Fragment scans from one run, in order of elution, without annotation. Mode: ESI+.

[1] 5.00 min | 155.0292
ms2 <- data.frame(mz = c(84.960, 90.980, 95.008, 122.928, 123.003, 125.000, 136.932, 137.028, 141.012, 155.028),
  intensity = c(0.03, 0.02, 0.06, 0.31, 1.00, 0.03, 0.24, 0.03, 0.04, 0.34))

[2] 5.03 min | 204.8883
ms2 <- data.frame(mz = c(140.957, 147.020, 148.956, 154.941, 154.976, 160.095, 170.924, 172.947, 172.984, 176.990, 186.947, 186.962, 187.001, 204.888),
  intensity = c(0.05, 0.04, 0.03, 0.04, 0.09, 0.05, 0.03, 0.08, 0.35, 0.05, 0.06, 0.07, 1.00, 0.16))

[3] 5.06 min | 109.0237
ms2 <- data.frame(mz = c(58.952, 73.972, 76.927, 77.003, 79.014, 80.990, 90.980, 91.039, 92.958, 92.992, 106.956, 107.006, 109.024),
  intensity = c(0.03, 0.01, 0.10, 0.05, 0.21, 0.02, 0.08, 0.02, 0.13, 0.01, 0.04, 0.07, 1.00))

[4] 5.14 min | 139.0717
ms2 <- data.frame(mz = c(59.007, 74.931, 75.002, 77.018, 84.957, 88.953, 88.982, 89.016, 92.967, 97.955, 107.028, 120.913, 120.952, 121.005),
  intensity = c(0.18, 1.00, 0.42, 0.40, 0.44, 0.24, 0.14, 0.35, 0.13, 0.12, 0.24, 0.13, 0.72, 0.19))

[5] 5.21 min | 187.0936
ms2 <- data.frame(mz = c(109.015, 123.001, 136.930, 154.943, 154.974, 155.003, 155.024, 168.880, 168.931, 168.957, 168.997, 169.084, 177.902, 187.094),
  intensity = c(0.02, 0.02, 0.04, 0.02, 0.02, 0.03, 0.04, 0.02, 0.03, 0.22, 0.03, 0.03, 0.02, 1.00))

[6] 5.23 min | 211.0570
ms2 <- data.frame(mz = c(70.980, 84.959, 111.002, 112.990, 146.934, 146.959, 148.957, 172.933, 178.890, 178.968, 180.905, 180.992, 192.934, 211.057),
  intensity = c(0.32, 0.45, 0.25, 0.19, 0.21, 0.32, 0.39, 0.41, 0.29, 0.32, 0.19, 0.40, 0.78, 1.00))

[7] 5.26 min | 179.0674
ms2 <- data.frame(mz = c(56.965, 88.969, 114.985, 116.994, 117.028, 119.011, 131.009, 132.990, 135.916, 143.040, 146.958, 147.003, 148.965, 161.021),
  intensity = c(0.43, 0.58, 0.47, 0.58, 1.00, 0.54, 0.57, 0.47, 0.65, 0.57, 0.41, 0.70, 0.46, 0.63))

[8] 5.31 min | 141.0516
ms2 <- data.frame(mz = c(54.946, 59.006, 74.932, 76.930, 78.964, 79.014, 85.962, 95.009, 108.922, 108.974, 122.910, 122.939, 122.989, 123.028),
  intensity = c(0.27, 0.21, 0.34, 0.74, 0.30, 1.00, 0.19, 0.06, 0.07, 0.21, 0.36, 0.20, 0.06, 0.07))

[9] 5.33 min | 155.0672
ms2 <- data.frame(mz = c(90.902, 95.007, 122.928, 123.003, 136.901, 136.929, 136.981, 136.999, 137.024, 145.904, 155.066),
  intensity = c(0.03, 0.06, 0.16, 1.00, 0.03, 0.12, 0.04, 0.02, 0.04, 0.02, 0.18))

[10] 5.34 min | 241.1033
ms2 <- data.frame(mz = c(181.015, 191.913, 204.885, 205.058, 205.927, 208.878, 208.911, 208.944, 209.030, 210.965, 222.860, 222.927, 222.952, 241.105),
  intensity = c(0.06, 0.08, 0.14, 0.05, 0.05, 0.06, 0.16, 0.12, 0.05, 0.07, 0.06, 0.06, 0.08, 1.00))

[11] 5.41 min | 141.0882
ms2 <- data.frame(mz = c(59.004, 76.928, 76.995, 78.985, 79.014, 93.004, 95.007, 95.968, 98.974, 104.977, 108.977, 109.021, 122.911, 122.951),
  intensity = c(0.14, 1.00, 0.74, 0.48, 0.88, 0.34, 0.17, 0.20, 0.26, 0.19, 0.22, 0.19, 0.15, 0.64))

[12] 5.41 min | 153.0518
ms2 <- data.frame(mz = c(75.002, 88.951, 90.992, 93.011, 94.997, 102.997, 104.956, 105.008, 107.023, 120.952, 122.975, 124.936, 144.980, 153.055),
  intensity = c(0.18, 0.20, 0.19, 0.79, 0.41, 1.00, 0.30, 0.15, 0.13, 0.13, 0.43, 0.20, 0.48, 0.31))

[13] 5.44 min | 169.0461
ms2 <- data.frame(mz = c(74.988, 79.053, 88.995, 90.899, 98.983, 103.013, 108.973, 118.921, 119.009, 123.010, 133.023, 136.929, 138.979, 169.044),
  intensity = c(0.10, 0.29, 0.19, 0.29, 0.13, 0.14, 0.27, 0.74, 0.80, 0.27, 0.27, 1.00, 0.20, 0.16))

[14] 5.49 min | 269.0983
ms2 <- data.frame(mz = c(160.892, 165.023, 181.082, 188.943, 194.903, 204.885, 204.905, 214.940, 218.932, 220.891, 236.910, 250.911, 251.907, 269.100),
  intensity = c(0.14, 0.12, 0.44, 0.11, 0.18, 0.17, 0.21, 0.16, 0.13, 0.15, 0.10, 0.19, 0.10, 1.00))

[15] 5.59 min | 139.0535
ms2 <- data.frame(mz = c(56.965, 73.013, 74.930, 80.948, 88.954, 104.934, 106.956, 107.030, 111.011, 115.969, 120.983, 121.006, 121.044, 139.051),
  intensity = c(0.03, 0.02, 0.07, 0.02, 0.02, 0.02, 0.28, 0.09, 0.03, 0.04, 0.06, 0.03, 0.08, 1.00))

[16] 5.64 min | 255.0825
ms2 <- data.frame(mz = c(84.960, 88.977, 123.115, 125.020, 140.104, 153.089, 160.891, 172.955, 177.088, 201.862, 210.920, 218.931, 222.911, 236.946),
  intensity = c(0.58, 0.69, 0.59, 0.64, 0.67, 0.58, 0.78, 1.00, 0.77, 0.92, 0.78, 0.91, 0.62, 0.58))

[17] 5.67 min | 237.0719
ms2 <- data.frame(mz = c(84.960, 120.953, 130.886, 132.044, 149.001, 160.900, 169.932, 170.930, 172.913, 174.995, 190.938, 204.889, 218.937, 237.073),
  intensity = c(0.89, 0.24, 0.30, 0.36, 0.25, 0.58, 0.23, 0.17, 0.22, 0.35, 0.57, 0.52, 1.00, 0.54))

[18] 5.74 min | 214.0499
ms2 <- data.frame(mz = c(84.959, 106.016, 133.911, 136.931, 140.960, 150.082, 151.919, 151.957, 155.917, 158.841, 170.967, 172.803, 177.952, 196.984),
  intensity = c(0.44, 0.14, 1.00, 0.15, 0.14, 0.20, 0.86, 0.25, 0.65, 0.31, 0.25, 0.13, 0.06, 0.10))

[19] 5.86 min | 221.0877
ms2 <- data.frame(mz = c(54.954, 54.978, 61.040, 84.959, 128.985, 133.087, 154.948, 156.927, 156.957, 156.997, 170.945, 173.015, 202.972, 221.086),
  intensity = c(0.38, 0.12, 0.23, 1.00, 0.12, 0.17, 0.34, 0.13, 0.11, 0.25, 0.45, 0.21, 0.13, 0.52))

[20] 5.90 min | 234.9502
ms2 <- data.frame(mz = c(74.931, 84.960, 126.945, 133.102, 136.931, 157.054, 160.879, 168.966, 170.933, 178.948, 189.039, 190.945, 191.885, 216.940),
  intensity = c(0.70, 0.51, 0.68, 0.34, 0.82, 0.29, 0.27, 0.29, 0.92, 0.67, 0.26, 0.44, 0.49, 1.00))

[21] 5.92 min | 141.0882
ms2 <- data.frame(mz = c(76.928, 76.996, 77.028, 79.013, 89.012, 95.005, 96.080, 97.078, 109.024, 110.955, 124.073),
  intensity = c(1.00, 0.59, 0.12, 0.33, 0.27, 0.17, 0.33, 0.43, 0.28, 0.08, 0.29))

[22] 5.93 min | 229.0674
ms2 <- data.frame(mz = c(84.959, 88.952, 130.958, 164.941, 166.974, 178.880, 178.922, 178.964, 180.988, 192.952, 192.989, 197.159, 211.004, 229.067),
  intensity = c(0.13, 0.32, 0.15, 0.34, 0.23, 0.21, 0.65, 0.48, 0.16, 0.12, 0.50, 0.19, 0.28, 1.00))

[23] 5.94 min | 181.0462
ms2 <- data.frame(mz = c(70.966, 84.960, 93.013, 102.996, 116.929, 116.974, 121.008, 128.913, 130.989, 132.959, 133.002, 134.941, 150.961, 163.015),
  intensity = c(0.09, 1.00, 0.16, 0.13, 0.13, 0.20, 0.09, 0.07, 0.06, 0.10, 0.05, 0.31, 0.07, 0.05))

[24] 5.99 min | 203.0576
ms2 <- data.frame(mz = c(56.965, 84.959, 104.956, 122.969, 128.983, 134.940, 136.984, 138.963, 152.979, 158.898, 166.995, 167.919, 170.991, 185.004),
  intensity = c(0.08, 0.18, 0.09, 0.20, 0.06, 0.07, 0.24, 0.19, 1.00, 0.05, 0.13, 0.04, 0.14, 0.07))

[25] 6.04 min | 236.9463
ms2 <- data.frame(mz = c(170.930, 187.001, 204.886, 204.916, 204.955, 204.976, 204.995, 205.878, 218.891, 218.943, 220.174, 221.996, 222.894, 236.947),
  intensity = c(0.06, 0.17, 0.14, 0.08, 0.05, 0.05, 0.07, 0.05, 0.05, 0.08, 0.03, 0.13, 0.03, 1.00))

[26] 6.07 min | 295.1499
ms2 <- data.frame(mz = c(83.020, 84.957, 88.023, 162.041, 174.144, 196.911, 204.912, 212.946, 216.939, 230.891, 244.965, 245.911, 258.870, 262.870),
  intensity = c(0.05, 0.07, 0.12, 1.00, 0.07, 0.04, 0.11, 0.07, 0.05, 0.09, 0.11, 0.05, 0.04, 0.07))

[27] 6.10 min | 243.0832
ms2 <- data.frame(mz = c(84.959, 136.903, 166.938, 178.880, 178.910, 192.933, 192.960, 196.916, 202.929, 204.921, 218.958, 224.911, 224.935, 243.084),
  intensity = c(0.58, 0.16, 0.34, 0.17, 0.26, 0.36, 0.30, 0.19, 0.15, 0.20, 0.28, 0.39, 0.39, 1.00))

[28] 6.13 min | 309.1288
ms2 <- data.frame(mz = c(111.003, 125.020, 164.944, 202.892, 207.097, 221.112, 225.030, 226.901, 240.884, 240.948, 252.872, 259.883, 276.915, 309.129),
  intensity = c(0.09, 0.09, 0.07, 0.05, 0.10, 0.12, 0.06, 0.06, 0.04, 0.13, 0.05, 0.08, 0.06, 1.00))

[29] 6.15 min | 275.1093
ms2 <- data.frame(mz = c(55.054, 72.075, 79.051, 178.927, 180.994, 210.946, 212.883, 212.900, 214.916, 222.878, 224.907, 224.925, 243.084, 275.109),
  intensity = c(0.29, 0.37, 0.29, 0.30, 0.51, 0.26, 0.29, 0.40, 0.29, 0.40, 0.59, 0.39, 1.00, 0.36))

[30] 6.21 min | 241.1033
ms2 <- data.frame(mz = c(72.984, 84.959, 94.064, 159.951, 165.023, 165.902, 188.899, 190.969, 196.929, 203.019, 205.855, 209.971, 212.905, 222.910),
  intensity = c(0.70, 0.74, 0.54, 0.39, 0.43, 0.33, 0.58, 0.86, 0.97, 0.45, 1.00, 0.45, 0.33, 0.38))

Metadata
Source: Mus musculus
Mass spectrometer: 6545 Q-TOF LC/MS
Sample: latitude and longitude as deposited: 40.00 N, 83.02 W; extract: chloroform-methanol-water (1:3:1); treatment: LPS ARDS plus IL10 engineered EVs; health: ARDS model; material: bronchoalveolar lavage fluid
Data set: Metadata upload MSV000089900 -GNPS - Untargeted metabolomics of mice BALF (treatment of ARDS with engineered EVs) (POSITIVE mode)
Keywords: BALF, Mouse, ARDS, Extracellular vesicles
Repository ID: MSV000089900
